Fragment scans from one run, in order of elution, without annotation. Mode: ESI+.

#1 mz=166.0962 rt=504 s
79.946 (int. 20), 83.062 (int. 60), 84.065 (int. 21), 105.069 (int. 23), 121.980 (int. 42), 124.088 (int. 686)
125.028 (int. 21), 125.074 (int. 55), 125.087 (int. 75), 126.084 (int. 20), 127.079 (int. 24), 138.093 (int. 33)
148.088 (int. 71), 149.077 (int. 35), 150.061 (int. 42), 166.099 (int. 999)

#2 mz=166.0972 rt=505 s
84.032 (int. 37), 94.065 (int. 28), 97.078 (int. 23), 107.058 (int. 111), 116.049 (int. 37), 121.071 (int. 49)
122.078 (int. 44), 124.088 (int. 904), 125.091 (int. 61), 126.077 (int. 44), 126.155 (int. 29), 138.099 (int. 24)
148.090 (int. 64), 166.099 (int. 999)

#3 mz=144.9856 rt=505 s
104.046 (int. 109), 121.967 (int. 999), 131.961 (int. 57), 144.982 (int. 171)

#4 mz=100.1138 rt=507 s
83.084 (int. 621), 97.012 (int. 173), 100.112 (int. 999)

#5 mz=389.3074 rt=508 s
80.941 (int. 56), 99.044 (int. 58), 119.048 (int. 104), 147.046 (int. 684), 148.048 (int. 92), 165.057 (int. 999)
167.054 (int. 76), 184.895 (int. 98), 202.901 (int. 52), 239.125 (int. 46), 269.198 (int. 44), 305.159 (int. 50)
320.866 (int. 46), 323.191 (int. 64), 341.206 (int. 72), 349.231 (int. 50), 387.201 (int. 271), 387.246 (int. 64)

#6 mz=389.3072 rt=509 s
80.949 (int. 54), 99.119 (int. 50), 119.050 (int. 62), 123.048 (int. 50), 147.045 (int. 646), 148.047 (int. 302)
165.055 (int. 999), 166.057 (int. 133), 179.079 (int. 31), 193.084 (int. 31), 244.836 (int. 35), 250.896 (int. 57)
253.996 (int. 40), 333.132 (int. 32), 341.189 (int. 49), 343.853 (int. 35), 387.201 (int. 344), 387.278 (int. 32)

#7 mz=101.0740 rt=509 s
83.088 (int. 38), 84.048 (int. 30), 85.099 (int. 51), 101.072 (int. 999)

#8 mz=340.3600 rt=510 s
107.966 (int. 27), 109.065 (int. 28), 171.117 (int. 25), 173.977 (int. 27), 177.117 (int. 34), 188.040 (int. 33)
209.078 (int. 41), 242.103 (int. 24), 249.105 (int. 30), 295.201 (int. 24), 300.147 (int. 34), 309.768 (int. 33)
314.126 (int. 34), 322.064 (int. 28), 338.102 (int. 71), 338.181 (int. 42), 338.342 (int. 71), 340.359 (int. 999)

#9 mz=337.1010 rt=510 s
81.069 (int. 22), 95.082 (int. 20), 109.100 (int. 23), 121.098 (int. 22), 146.999 (int. 18), 151.000 (int. 24)
151.063 (int. 28), 195.043 (int. 20), 210.080 (int. 19), 219.990 (int. 21), 221.076 (int. 18), 235.128 (int. 22)
239.055 (int. 23), 255.061 (int. 32), 289.212 (int. 18), 317.296 (int. 28), 335.145 (int. 20), 337.104 (int. 999)

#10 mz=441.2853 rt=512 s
82.943 (int. 481), 97.029 (int. 557), 107.965 (int. 692), 162.907 (int. 442), 181.127 (int. 557), 184.886 (int. 999)
203.133 (int. 461), 213.046 (int. 481), 243.944 (int. 423), 258.001 (int. 538), 299.262 (int. 442), 307.190 (int. 442)
311.982 (int. 557), 321.167 (int. 500), 367.336 (int. 481), 379.205 (int. 634), 439.403 (int. 615), 439.503 (int. 634)

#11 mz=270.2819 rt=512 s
116.032 (int. 290), 124.088 (int. 348), 137.059 (int. 418), 148.011 (int. 232), 148.088 (int. 325), 172.172 (int. 418)
207.895 (int. 186), 230.139 (int. 999), 251.059 (int. 197), 255.160 (int. 302)

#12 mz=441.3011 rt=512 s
87.042 (int. 102), 124.085 (int. 54), 162.966 (int. 48), 180.074 (int. 68), 195.057 (int. 56), 255.151 (int. 50)
258.005 (int. 60), 297.130 (int. 48), 324.142 (int. 48), 327.797 (int. 70), 396.282 (int. 50), 398.976 (int. 48)
399.319 (int. 56), 421.359 (int. 54), 438.408 (int. 66), 439.231 (int. 83), 439.390 (int. 81), 441.299 (int. 999)

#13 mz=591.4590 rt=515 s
239.242 (int. 67), 277.224 (int. 69), 289.147 (int. 91), 295.231 (int. 112), 299.144 (int. 88), 304.999 (int. 72)
309.332 (int. 69), 319.230 (int. 262), 335.142 (int. 72), 463.397 (int. 72), 581.908 (int. 74), 588.387 (int. 167)
588.556 (int. 300), 589.323 (int. 100), 589.397 (int. 76), 589.497 (int. 95), 589.566 (int. 69), 591.460 (int. 999)

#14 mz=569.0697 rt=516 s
81.029 (int. 500), 98.064 (int. 313), 143.068 (int. 362), 197.050 (int. 313), 215.143 (int. 304), 233.170 (int. 304)
282.276 (int. 705), 285.225 (int. 333), 295.233 (int. 333), 310.316 (int. 323), 327.342 (int. 313), 437.200 (int. 431)
454.152 (int. 313), 566.454 (int. 999), 566.574 (int. 490), 567.298 (int. 490), 567.364 (int. 323), 567.434 (int. 627)

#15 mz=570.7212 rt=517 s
89.031 (int. 60), 97.103 (int. 62), 101.096 (int. 97), 117.089 (int. 62), 137.068 (int. 58), 137.135 (int. 64)
175.110 (int. 58), 175.139 (int. 132), 186.121 (int. 85), 191.148 (int. 77), 201.166 (int. 91), 267.182 (int. 99)
279.236 (int. 114), 297.238 (int. 85), 307.125 (int. 87), 568.158 (int. 60), 568.419 (int. 77), 570.720 (int. 999)

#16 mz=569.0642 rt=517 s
81.031 (int. 999), 149.071 (int. 362), 157.102 (int. 362), 207.196 (int. 400), 215.148 (int. 649), 244.164 (int. 512)
267.177 (int. 362), 269.219 (int. 437), 283.288 (int. 450), 293.211 (int. 387), 296.230 (int. 362), 322.215 (int. 462)
447.291 (int. 425), 517.272 (int. 437), 527.367 (int. 400), 566.452 (int. 762), 566.629 (int. 362), 567.356 (int. 425)

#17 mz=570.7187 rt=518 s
81.028 (int. 51), 117.090 (int. 77), 118.095 (int. 119), 119.086 (int. 58), 123.122 (int. 48), 175.083 (int. 46)
186.125 (int. 139), 205.167 (int. 62), 233.169 (int. 51), 267.119 (int. 58), 269.223 (int. 49), 291.215 (int. 49)
297.240 (int. 71), 302.208 (int. 64), 485.351 (int. 48), 567.364 (int. 54), 568.358 (int. 55), 570.719 (int. 999)

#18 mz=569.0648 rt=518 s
117.093 (int. 999), 127.081 (int. 235), 175.067 (int. 242), 215.130 (int. 450), 219.206 (int. 274), 226.955 (int. 431)
244.168 (int. 294), 294.939 (int. 235), 297.242 (int. 398), 300.282 (int. 287), 420.777 (int. 242), 429.283 (int. 229)
441.272 (int. 320), 488.321 (int. 281), 495.230 (int. 255), 565.450 (int. 268), 566.459 (int. 411), 567.357 (int. 320)

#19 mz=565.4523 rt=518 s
99.083 (int. 548), 117.089 (int. 816), 175.129 (int. 590), 215.143 (int. 999), 244.169 (int. 472), 247.827 (int. 397)
282.285 (int. 730), 291.225 (int. 719), 293.208 (int. 805), 295.224 (int. 515), 310.306 (int. 440), 331.228 (int. 483)
406.206 (int. 462), 441.317 (int. 408), 496.331 (int. 440), 550.516 (int. 408), 562.414 (int. 451), 563.479 (int. 634)

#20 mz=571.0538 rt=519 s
81.030 (int. 134), 99.079 (int. 61), 101.096 (int. 75), 117.090 (int. 83), 123.116 (int. 50), 175.132 (int. 98)
181.084 (int. 51), 215.186 (int. 54), 237.224 (int. 67), 248.166 (int. 85), 279.231 (int. 65), 282.824 (int. 57)
297.244 (int. 50), 527.348 (int. 55), 568.563 (int. 50), 569.286 (int. 66), 569.380 (int. 53), 571.054 (int. 999)

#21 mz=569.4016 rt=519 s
158.962 (int. 363), 175.133 (int. 424), 186.124 (int. 363), 215.144 (int. 747), 226.961 (int. 333), 233.182 (int. 333)
234.175 (int. 525), 243.159 (int. 313), 243.199 (int. 363), 245.168 (int. 313), 255.151 (int. 474), 291.216 (int. 777)
331.170 (int. 333), 406.169 (int. 303), 430.927 (int. 434), 564.076 (int. 525), 566.446 (int. 999), 567.468 (int. 504)

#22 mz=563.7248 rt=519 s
117.093 (int. 440), 158.961 (int. 131), 162.913 (int. 154), 175.127 (int. 195), 177.120 (int. 120), 186.125 (int. 165)
212.201 (int. 161), 215.146 (int. 282), 229.156 (int. 128), 282.282 (int. 184), 291.234 (int. 131), 295.231 (int. 124)
310.312 (int. 188), 560.385 (int. 237), 560.447 (int. 124), 561.258 (int. 161), 561.328 (int. 999), 561.431 (int. 154)

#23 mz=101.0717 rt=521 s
83.069 (int. 23), 83.087 (int. 107), 101.070 (int. 999)

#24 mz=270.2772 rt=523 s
97.106 (int. 45), 130.103 (int. 69), 132.988 (int. 56), 148.084 (int. 115), 149.064 (int. 61), 168.033 (int. 69)
195.087 (int. 53), 230.138 (int. 291), 270.277 (int. 999)

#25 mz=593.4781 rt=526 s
184.893 (int. 149), 247.827 (int. 92), 293.212 (int. 92), 295.223 (int. 121), 307.321 (int. 118), 321.236 (int. 201)
436.891 (int. 86), 531.465 (int. 89), 590.069 (int. 542), 590.198 (int. 106), 590.321 (int. 92), 590.402 (int. 758)
590.735 (int. 433), 590.842 (int. 112), 591.064 (int. 284), 591.188 (int. 92), 591.467 (int. 166), 593.470 (int. 999)

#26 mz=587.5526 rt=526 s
90.956 (int. 102), 99.082 (int. 114), 157.100 (int. 105), 176.132 (int. 142), 186.129 (int. 185), 205.158 (int. 125)
232.241 (int. 85), 239.241 (int. 108), 256.754 (int. 94), 299.131 (int. 102), 308.275 (int. 122), 311.203 (int. 97)
317.212 (int. 99), 350.212 (int. 105), 380.252 (int. 108), 494.904 (int. 91), 567.422 (int. 119), 587.550 (int. 999)

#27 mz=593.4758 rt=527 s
86.061 (int. 38), 184.902 (int. 43), 282.282 (int. 54), 321.240 (int. 88), 343.163 (int. 40), 543.487 (int. 44)
590.066 (int. 407), 590.314 (int. 54), 590.403 (int. 648), 590.480 (int. 59), 590.681 (int. 48), 590.739 (int. 519)
590.880 (int. 51), 591.075 (int. 220), 591.418 (int. 66), 591.454 (int. 70), 591.616 (int. 44), 593.476 (int. 999)

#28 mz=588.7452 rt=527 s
117.093 (int. 364), 157.100 (int. 776), 184.889 (int. 964), 186.136 (int. 388), 215.145 (int. 517), 216.151 (int. 364)
233.171 (int. 482), 239.230 (int. 717), 244.171 (int. 799), 317.206 (int. 364), 331.245 (int. 470), 337.904 (int. 364)
494.959 (int. 411), 545.368 (int. 352), 553.351 (int. 388), 582.734 (int. 529), 586.046 (int. 458), 586.434 (int. 999)

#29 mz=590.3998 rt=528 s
81.029 (int. 78), 117.089 (int. 102), 175.136 (int. 74), 186.125 (int. 124), 215.146 (int. 98), 244.164 (int. 41)
247.828 (int. 66), 295.225 (int. 128), 371.236 (int. 45), 389.246 (int. 40), 459.327 (int. 41), 467.298 (int. 44)
587.415 (int. 71), 587.552 (int. 539), 588.396 (int. 51), 588.552 (int. 327), 588.883 (int. 78), 590.399 (int. 999)

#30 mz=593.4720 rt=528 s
90.977 (int. 45), 117.091 (int. 53), 184.892 (int. 83), 295.225 (int. 82), 311.316 (int. 52), 321.239 (int. 117)
327.337 (int. 57), 425.219 (int. 47), 543.480 (int. 51), 590.069 (int. 731), 590.399 (int. 778), 590.734 (int. 430)
590.846 (int. 59), 591.068 (int. 228), 591.337 (int. 43), 591.412 (int. 85), 591.485 (int. 46), 593.476 (int. 999)

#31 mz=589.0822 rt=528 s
117.091 (int. 165), 175.134 (int. 141), 182.131 (int. 59), 184.899 (int. 57), 186.121 (int. 63), 196.119 (int. 57)
247.834 (int. 111), 296.263 (int. 57), 306.207 (int. 65), 313.199 (int. 59), 321.238 (int. 123), 329.961 (int. 53)
351.228 (int. 96), 371.749 (int. 63), 465.326 (int. 56), 586.479 (int. 116), 587.406 (int. 56), 587.554 (int. 999)

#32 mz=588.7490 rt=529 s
81.028 (int. 333), 99.083 (int. 386), 117.091 (int. 903), 123.048 (int. 333), 164.124 (int. 394), 186.126 (int. 675)
215.148 (int. 465), 233.174 (int. 999), 244.162 (int. 368), 251.211 (int. 386), 273.185 (int. 447), 292.221 (int. 324)
321.234 (int. 324), 329.184 (int. 333), 389.250 (int. 324), 447.295 (int. 640), 503.322 (int. 412), 579.817 (int. 342)

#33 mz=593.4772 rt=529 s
293.211 (int. 65), 293.261 (int. 41), 307.193 (int. 50), 321.242 (int. 93), 323.256 (int. 60), 504.914 (int. 32)
576.567 (int. 36), 590.065 (int. 695), 590.399 (int. 999), 590.635 (int. 31), 590.736 (int. 619), 591.072 (int. 194)
591.329 (int. 35), 591.371 (int. 49), 591.404 (int. 60), 591.451 (int. 32), 591.505 (int. 33), 593.478 (int. 939)

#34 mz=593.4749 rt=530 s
263.957 (int. 14), 293.210 (int. 29), 295.222 (int. 22), 321.241 (int. 18), 322.243 (int. 24), 323.258 (int. 24)
589.729 (int. 24), 589.951 (int. 19), 590.066 (int. 386), 590.223 (int. 15), 590.401 (int. 495), 590.557 (int. 16)
590.737 (int. 256), 591.069 (int. 160), 591.401 (int. 68), 591.447 (int. 15), 591.742 (int. 16), 593.476 (int. 999)

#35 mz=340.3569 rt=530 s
80.949 (int. 42), 88.075 (int. 112), 158.079 (int. 32), 172.177 (int. 59), 181.156 (int. 36), 185.878 (int. 27)
186.174 (int. 38), 213.101 (int. 27), 256.106 (int. 33), 281.015 (int. 30), 294.804 (int. 52), 295.167 (int. 42)
322.226 (int. 33), 338.103 (int. 47), 338.264 (int. 24), 340.357 (int. 999)

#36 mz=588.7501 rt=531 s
81.031 (int. 235), 117.091 (int. 348), 186.124 (int. 999), 211.209 (int. 140), 215.141 (int. 150), 244.163 (int. 256)
255.238 (int. 218), 256.237 (int. 201), 267.183 (int. 174), 271.158 (int. 177), 273.189 (int. 280), 283.263 (int. 252)
291.216 (int. 133), 301.279 (int. 167), 302.210 (int. 341), 321.241 (int. 239), 337.242 (int. 153), 447.292 (int. 177)

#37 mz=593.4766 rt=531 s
198.964 (int. 13), 264.273 (int. 24), 288.944 (int. 13), 293.210 (int. 47), 295.229 (int. 24), 321.237 (int. 33)
323.257 (int. 52), 324.257 (int. 18), 329.164 (int. 17), 576.567 (int. 15), 590.066 (int. 310), 590.401 (int. 474)
590.733 (int. 270), 590.794 (int. 20), 591.070 (int. 138), 591.410 (int. 35), 591.728 (int. 18), 593.474 (int. 999)

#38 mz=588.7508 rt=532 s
81.029 (int. 999), 115.077 (int. 471), 117.091 (int. 528), 175.134 (int. 471), 205.159 (int. 246), 211.205 (int. 563)
233.173 (int. 309), 239.231 (int. 464), 243.163 (int. 373), 244.184 (int. 253), 247.840 (int. 274), 267.174 (int. 408)
283.256 (int. 591), 293.211 (int. 570), 325.885 (int. 338), 545.580 (int. 246), 554.540 (int. 295), 586.401 (int. 309)

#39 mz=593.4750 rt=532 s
293.207 (int. 21), 321.245 (int. 31), 337.235 (int. 38), 545.890 (int. 17), 576.563 (int. 19), 589.113 (int. 20)
590.069 (int. 374), 590.290 (int. 24), 590.400 (int. 528), 590.737 (int. 292), 590.979 (int. 20), 591.068 (int. 160)
591.283 (int. 16), 591.379 (int. 28), 591.415 (int. 57), 591.474 (int. 41), 591.734 (int. 37), 593.479 (int. 999)

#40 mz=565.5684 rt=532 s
170.033 (int. 77), 184.889 (int. 104), 226.950 (int. 128), 281.292 (int. 183), 282.279 (int. 983), 283.282 (int. 325)
299.302 (int. 252), 309.328 (int. 219), 310.311 (int. 999), 311.312 (int. 329), 327.334 (int. 125), 328.346 (int. 51)
352.806 (int. 75), 547.552 (int. 55), 562.321 (int. 79), 563.321 (int. 79), 563.379 (int. 63), 565.570 (int. 928)

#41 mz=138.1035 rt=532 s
137.021 (int. 79), 137.106 (int. 259), 138.076 (int. 47), 138.101 (int. 999)

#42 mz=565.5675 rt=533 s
224.202 (int. 29), 281.291 (int. 107), 282.279 (int. 999), 283.278 (int. 176), 284.285 (int. 58), 299.308 (int. 162)
300.311 (int. 29), 309.326 (int. 94), 310.311 (int. 759), 311.313 (int. 202), 327.331 (int. 88), 328.349 (int. 42)
329.342 (int. 36), 516.223 (int. 28), 563.339 (int. 42), 563.389 (int. 61), 563.465 (int. 29), 565.570 (int. 884)

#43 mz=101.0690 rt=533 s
83.086 (int. 165), 84.090 (int. 34), 101.070 (int. 999)

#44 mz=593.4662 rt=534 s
264.271 (int. 61), 294.209 (int. 36), 309.208 (int. 38), 321.237 (int. 56), 323.258 (int. 65), 337.240 (int. 77)
561.058 (int. 34), 576.583 (int. 35), 577.574 (int. 35), 590.013 (int. 40), 590.061 (int. 318), 590.401 (int. 488)
590.564 (int. 44), 590.737 (int. 212), 591.062 (int. 37), 591.415 (int. 45), 591.459 (int. 44), 593.475 (int. 999)

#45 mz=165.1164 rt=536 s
82.055 (int. 29), 83.061 (int. 40), 84.039 (int. 29), 98.083 (int. 30), 101.865 (int. 33), 107.057 (int. 46)
119.969 (int. 27), 123.096 (int. 25), 124.087 (int. 999), 125.089 (int. 76), 126.091 (int. 38), 147.045 (int. 32)
148.086 (int. 239), 149.082 (int. 127)

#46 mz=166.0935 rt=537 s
83.061 (int. 21), 84.045 (int. 36), 107.060 (int. 45), 108.062 (int. 24), 123.087 (int. 37), 124.059 (int. 36)
124.087 (int. 999), 125.073 (int. 56), 125.089 (int. 75), 148.085 (int. 52)

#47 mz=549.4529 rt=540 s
87.043 (int. 275), 158.028 (int. 174), 184.890 (int. 241), 209.151 (int. 219), 229.129 (int. 185), 253.084 (int. 140)
298.350 (int. 309), 315.193 (int. 140), 319.214 (int. 275), 334.156 (int. 146), 353.121 (int. 191), 459.364 (int. 174)
501.111 (int. 196), 546.390 (int. 180), 546.417 (int. 202), 547.370 (int. 230), 547.435 (int. 225), 549.452 (int. 999)

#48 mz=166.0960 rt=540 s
81.040 (int. 14), 84.044 (int. 29), 107.058 (int. 27), 108.062 (int. 20), 123.086 (int. 18), 124.005 (int. 26)
124.087 (int. 714), 125.069 (int. 44), 125.088 (int. 65), 148.085 (int. 38), 149.089 (int. 21), 166.097 (int. 999)

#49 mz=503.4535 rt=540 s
87.975 (int. 221), 150.100 (int. 180), 151.011 (int. 246), 175.039 (int. 237), 179.068 (int. 172), 184.890 (int. 352)
195.964 (int. 278), 201.112 (int. 172), 237.141 (int. 180), 357.259 (int. 180), 371.195 (int. 221), 431.363 (int. 319)
458.230 (int. 172), 458.299 (int. 172), 501.270 (int. 303), 501.304 (int. 352), 501.344 (int. 671), 503.451 (int. 999)

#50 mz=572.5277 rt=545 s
191.184 (int. 445), 211.209 (int. 563), 212.211 (int. 645), 219.213 (int. 336), 241.205 (int. 327), 274.254 (int. 372)
300.300 (int. 454), 301.206 (int. 372), 318.308 (int. 327), 321.240 (int. 327), 429.326 (int. 345), 430.338 (int. 390)
546.498 (int. 309), 554.510 (int. 581), 569.281 (int. 300), 569.575 (int. 536), 570.434 (int. 318), 572.532 (int. 999)

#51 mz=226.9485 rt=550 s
90.976 (int. 999), 91.979 (int. 85), 95.083 (int. 91), 99.053 (int. 51), 117.982 (int. 57), 132.968 (int. 54)
151.111 (int. 54), 158.965 (int. 404), 167.180 (int. 68), 184.028 (int. 60), 185.076 (int. 68)

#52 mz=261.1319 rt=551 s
97.078 (int. 103), 138.091 (int. 91), 165.090 (int. 79), 202.104 (int. 67), 221.099 (int. 70), 234.163 (int. 48)
245.157 (int. 103), 261.129 (int. 999)

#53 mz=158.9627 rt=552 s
90.948 (int. 53), 90.976 (int. 999)

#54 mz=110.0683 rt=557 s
87.994 (int. 63), 88.003 (int. 76), 97.010 (int. 166), 106.013 (int. 126), 110.071 (int. 999)

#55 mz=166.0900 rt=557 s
80.950 (int. 20), 82.029 (int. 23), 83.058 (int. 23), 84.047 (int. 46), 109.076 (int. 24), 122.080 (int. 22)
123.094 (int. 61), 124.051 (int. 35), 124.087 (int. 999), 125.055 (int. 21), 125.081 (int. 105), 126.063 (int. 24)
148.081 (int. 65), 149.069 (int. 68), 150.066 (int. 50)

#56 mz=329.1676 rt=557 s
90.975 (int. 999), 124.086 (int. 305), 137.065 (int. 500), 138.064 (int. 347), 149.041 (int. 458), 152.965 (int. 375)
158.964 (int. 722), 161.101 (int. 305), 162.067 (int. 333), 207.121 (int. 846), 232.123 (int. 402), 240.247 (int. 361)
267.153 (int. 291), 271.091 (int. 278), 284.304 (int. 305), 312.113 (int. 305), 327.116 (int. 375), 327.179 (int. 305)

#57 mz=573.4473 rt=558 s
173.076 (int. 71), 206.202 (int. 84), 247.166 (int. 73), 259.118 (int. 97), 281.240 (int. 71), 317.206 (int. 154)
326.948 (int. 76), 347.152 (int. 78), 394.343 (int. 86), 471.144 (int. 84), 507.426 (int. 76), 527.358 (int. 128)
538.265 (int. 86), 571.268 (int. 76), 571.303 (int. 110), 571.412 (int. 84), 571.454 (int. 78), 573.447 (int. 999)

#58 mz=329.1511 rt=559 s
105.077 (int. 760), 123.039 (int. 543), 124.090 (int. 847), 148.088 (int. 478), 153.095 (int. 564), 158.964 (int. 978)
165.050 (int. 521), 165.111 (int. 478), 181.072 (int. 586), 185.082 (int. 521), 207.087 (int. 564), 207.123 (int. 608)
221.076 (int. 586), 225.097 (int. 500), 235.897 (int. 521), 284.150 (int. 999), 327.171 (int. 564), 327.257 (int. 825)

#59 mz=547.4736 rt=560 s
109.062 (int. 128), 117.064 (int. 119), 119.084 (int. 128), 125.098 (int. 172), 137.089 (int. 136), 252.023 (int. 123)
263.970 (int. 114), 274.907 (int. 123), 291.224 (int. 158), 298.345 (int. 282), 317.056 (int. 132), 401.280 (int. 128)
459.385 (int. 128), 544.519 (int. 154), 545.361 (int. 286), 545.457 (int. 427), 545.870 (int. 150), 547.466 (int. 999)

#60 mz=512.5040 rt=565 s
140.071 (int. 102), 166.102 (int. 102), 175.947 (int. 113), 195.972 (int. 139), 197.027 (int. 117), 265.154 (int. 121)
284.302 (int. 139), 285.289 (int. 117), 302.298 (int. 143), 396.895 (int. 106), 435.125 (int. 102), 493.460 (int. 161)
494.427 (int. 183), 494.493 (int. 999), 495.495 (int. 333), 510.329 (int. 194), 510.400 (int. 117), 512.507 (int. 929)

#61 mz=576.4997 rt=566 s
80.947 (int. 141), 85.096 (int. 135), 87.043 (int. 469), 100.109 (int. 158), 137.125 (int. 158), 203.137 (int. 164)
208.920 (int. 152), 229.019 (int. 147), 291.160 (int. 141), 359.197 (int. 186), 374.058 (int. 152), 557.499 (int. 181)
573.374 (int. 395), 574.275 (int. 147), 574.373 (int. 457), 574.443 (int. 215), 574.496 (int. 158), 576.495 (int. 999)

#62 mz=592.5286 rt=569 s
244.148 (int. 96), 282.289 (int. 71), 313.277 (int. 135), 319.267 (int. 77), 337.271 (int. 100), 393.224 (int. 90)
465.237 (int. 74), 485.306 (int. 74), 564.629 (int. 84), 577.536 (int. 77), 589.359 (int. 87), 589.505 (int. 283)
589.560 (int. 74), 589.658 (int. 71), 590.365 (int. 116), 590.410 (int. 100), 590.507 (int. 112), 592.525 (int. 999)

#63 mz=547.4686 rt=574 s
123.040 (int. 67), 169.102 (int. 72), 205.169 (int. 83), 241.221 (int. 94), 294.249 (int. 62), 295.208 (int. 67)
298.351 (int. 88), 324.263 (int. 75), 326.317 (int. 67), 383.087 (int. 67), 408.199 (int. 64), 419.291 (int. 78)
428.406 (int. 75), 545.293 (int. 96), 545.370 (int. 110), 545.429 (int. 129), 545.495 (int. 118), 547.477 (int. 999)

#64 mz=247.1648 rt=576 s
124.087 (int. 999), 124.123 (int. 47), 125.091 (int. 55), 148.095 (int. 65), 150.062 (int. 39), 150.109 (int. 45)
160.078 (int. 47), 165.108 (int. 84), 166.103 (int. 41), 177.114 (int. 37), 189.116 (int. 77), 202.052 (int. 37)
206.137 (int. 35), 207.142 (int. 37), 228.117 (int. 59), 228.171 (int. 41), 229.112 (int. 35), 245.136 (int. 37)

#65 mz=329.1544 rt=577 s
90.976 (int. 134), 115.077 (int. 77), 123.045 (int. 82), 134.092 (int. 99), 181.083 (int. 112), 183.072 (int. 110)
197.078 (int. 63), 207.102 (int. 60), 207.131 (int. 68), 209.076 (int. 66), 243.122 (int. 60), 275.166 (int. 68)
285.068 (int. 85), 286.998 (int. 68), 287.209 (int. 60), 327.098 (int. 79), 327.135 (int. 66), 329.159 (int. 999)

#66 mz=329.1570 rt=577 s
90.976 (int. 177), 135.113 (int. 78), 136.056 (int. 61), 138.065 (int. 61), 156.946 (int. 61), 171.110 (int. 98)
181.103 (int. 72), 192.107 (int. 61), 198.079 (int. 61), 207.121 (int. 119), 259.049 (int. 81), 261.133 (int. 142)
283.154 (int. 127), 310.954 (int. 61), 311.951 (int. 64), 312.322 (int. 70), 327.141 (int. 98), 329.153 (int. 999)

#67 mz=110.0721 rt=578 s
97.010 (int. 81), 110.072 (int. 999)

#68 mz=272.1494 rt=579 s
92.034 (int. 54), 135.004 (int. 198), 137.060 (int. 64), 148.085 (int. 303), 149.078 (int. 61), 174.106 (int. 54)
190.122 (int. 87), 197.067 (int. 121), 198.074 (int. 84), 201.159 (int. 61), 211.038 (int. 54), 213.147 (int. 71)
214.102 (int. 74), 230.140 (int. 999), 231.136 (int. 252), 232.116 (int. 84), 272.150 (int. 504)

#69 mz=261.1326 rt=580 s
81.874 (int. 58), 87.975 (int. 31), 90.976 (int. 104), 98.066 (int. 52), 107.058 (int. 36), 117.067 (int. 40)
127.097 (int. 36), 129.996 (int. 38), 169.084 (int. 45), 178.088 (int. 52), 179.121 (int. 43), 192.913 (int. 56)
215.989 (int. 40), 219.088 (int. 43), 226.057 (int. 36), 261.131 (int. 999)

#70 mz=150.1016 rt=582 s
80.946 (int. 166), 91.051 (int. 81), 109.054 (int. 150), 109.076 (int. 143), 110.067 (int. 52), 122.083 (int. 65)
133.061 (int. 85), 135.080 (int. 153), 150.103 (int. 999)

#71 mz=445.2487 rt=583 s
101.060 (int. 127), 138.060 (int. 119), 169.085 (int. 82), 177.092 (int. 93), 211.095 (int. 82), 237.148 (int. 78)
242.992 (int. 89), 275.126 (int. 93), 305.136 (int. 97), 321.232 (int. 78), 329.154 (int. 104), 345.174 (int. 93)
399.235 (int. 194), 400.242 (int. 82), 415.194 (int. 116), 443.097 (int. 89), 443.231 (int. 615), 443.333 (int. 999)

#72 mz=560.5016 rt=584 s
113.095 (int. 60), 119.087 (int. 72), 133.090 (int. 72), 169.080 (int. 58), 184.069 (int. 83), 220.069 (int. 56)
277.215 (int. 63), 305.289 (int. 63), 333.174 (int. 78), 502.539 (int. 72), 503.329 (int. 60), 511.134 (int. 94)
515.327 (int. 63), 557.352 (int. 98), 557.403 (int. 58), 558.464 (int. 114), 558.516 (int. 87), 560.509 (int. 999)

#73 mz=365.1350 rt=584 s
90.976 (int. 42), 136.058 (int. 49), 163.062 (int. 42), 169.091 (int. 53), 181.077 (int. 58), 226.913 (int. 58)
240.121 (int. 42), 252.873 (int. 39), 256.270 (int. 37), 264.121 (int. 44), 277.171 (int. 65), 290.153 (int. 44)
304.228 (int. 37), 313.162 (int. 53), 321.061 (int. 58), 347.142 (int. 44), 363.213 (int. 166), 365.138 (int. 999)

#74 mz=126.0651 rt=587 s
83.060 (int. 71), 84.031 (int. 74), 84.061 (int. 71), 85.039 (int. 104), 124.086 (int. 134), 126.066 (int. 999)

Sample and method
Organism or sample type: Homo sapiens
Instrument: impact
Study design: Fecal metabolomics of healthy rural infants sampled repeatedly over a series of study visits in a legume supplementation study. The design supports comparing metabolite profiles across study days within the same infants.
Extract: ethanol-water (9:1)
Material: feces
Time: day 12
Method: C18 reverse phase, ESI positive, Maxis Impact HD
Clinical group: healthy
Study: Malawi Legume Study
Tags: Stool, metabolomics
